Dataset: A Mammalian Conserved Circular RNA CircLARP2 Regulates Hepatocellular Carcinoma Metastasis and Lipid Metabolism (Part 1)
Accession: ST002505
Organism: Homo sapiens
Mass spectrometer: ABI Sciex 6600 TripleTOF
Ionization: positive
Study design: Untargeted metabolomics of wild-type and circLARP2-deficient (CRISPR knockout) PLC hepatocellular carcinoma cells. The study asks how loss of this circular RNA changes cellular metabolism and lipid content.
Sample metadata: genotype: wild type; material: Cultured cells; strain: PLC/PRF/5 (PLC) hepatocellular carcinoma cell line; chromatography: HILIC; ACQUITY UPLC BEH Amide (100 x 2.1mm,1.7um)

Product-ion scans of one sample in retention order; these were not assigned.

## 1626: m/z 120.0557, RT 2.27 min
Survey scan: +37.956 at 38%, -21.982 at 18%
120.0538	100
60.0469	50
65.0413	50
93.0421	50
102.0910	50
103.0488	50

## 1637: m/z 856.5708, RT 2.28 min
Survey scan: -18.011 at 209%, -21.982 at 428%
184.0684	100
797.5034	99
797.4597	75
797.5431	50
671.5009	25
673.4468	25
673.4832	25
673.5270	25
755.5375	25
771.5272	25
797.4359	25
844.6213	25
853.8556	25
853.9008	25

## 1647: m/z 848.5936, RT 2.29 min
848.5953	100
184.0703	66
789.4678	33
789.5033	22
846.5662	22
846.6438	22
846.6683	22
86.0946	11
185.0725	11
790.5460	11

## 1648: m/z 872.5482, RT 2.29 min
872.5411	100
813.4436	12
813.4717	12
813.5198	12
814.5421	12
848.5667	12
848.6199	12
184.0722	6
814.5101	6
848.6403	6
855.4822	6
855.5356	6

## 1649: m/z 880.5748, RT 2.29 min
880.5831	100
184.0588	13
184.0683	7
603.5126	7
603.5506	7

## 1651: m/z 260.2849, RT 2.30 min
57.0696	100
67.0534	100
137.0608	100
242.2578	100

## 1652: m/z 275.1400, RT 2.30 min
213.2385	100
172.1262	67
213.2570	67
69.0636	33
88.0694	33
116.0507	33
172.1409	33
212.2260	33

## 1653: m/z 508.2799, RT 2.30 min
44.0494	100
104.1027	50
184.0683	50

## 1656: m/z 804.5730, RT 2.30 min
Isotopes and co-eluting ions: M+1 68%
184.0741	100
792.5979	49
745.4744	34
745.4360	23
162.9616	6
185.0744	6
385.2547	6
415.2979	6
621.4852	6
651.5147	6
663.5497	6
745.3976	6
745.5204	6
774.5862	6
802.0057	6
802.0892	6

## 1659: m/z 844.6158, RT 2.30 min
844.6252	100
184.0779	63
785.4299	26
840.5747	26
840.6154	26
785.4771	17
840.6643	17
661.4338	9
781.5201	9
785.5126	9
786.6078	9
837.9693	9
840.5217	9

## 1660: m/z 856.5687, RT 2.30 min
797.4873	100
673.4977	47
184.0741	31
673.5123	31
797.4357	31
797.5230	31
86.1011	16
184.0607	16
771.5114	16
782.5458	16
797.5627	16
844.4986	16
844.5272	16
844.6047	16
844.6701	16
853.9334	16

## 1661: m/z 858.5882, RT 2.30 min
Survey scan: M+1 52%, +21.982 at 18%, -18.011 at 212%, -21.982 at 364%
858.5881	100
184.0798	13
799.5403	13
799.4846	10
856.5430	10
799.5164	7
856.6129	7
675.5231	3
799.4449	3
856.5676	3
856.6376	3
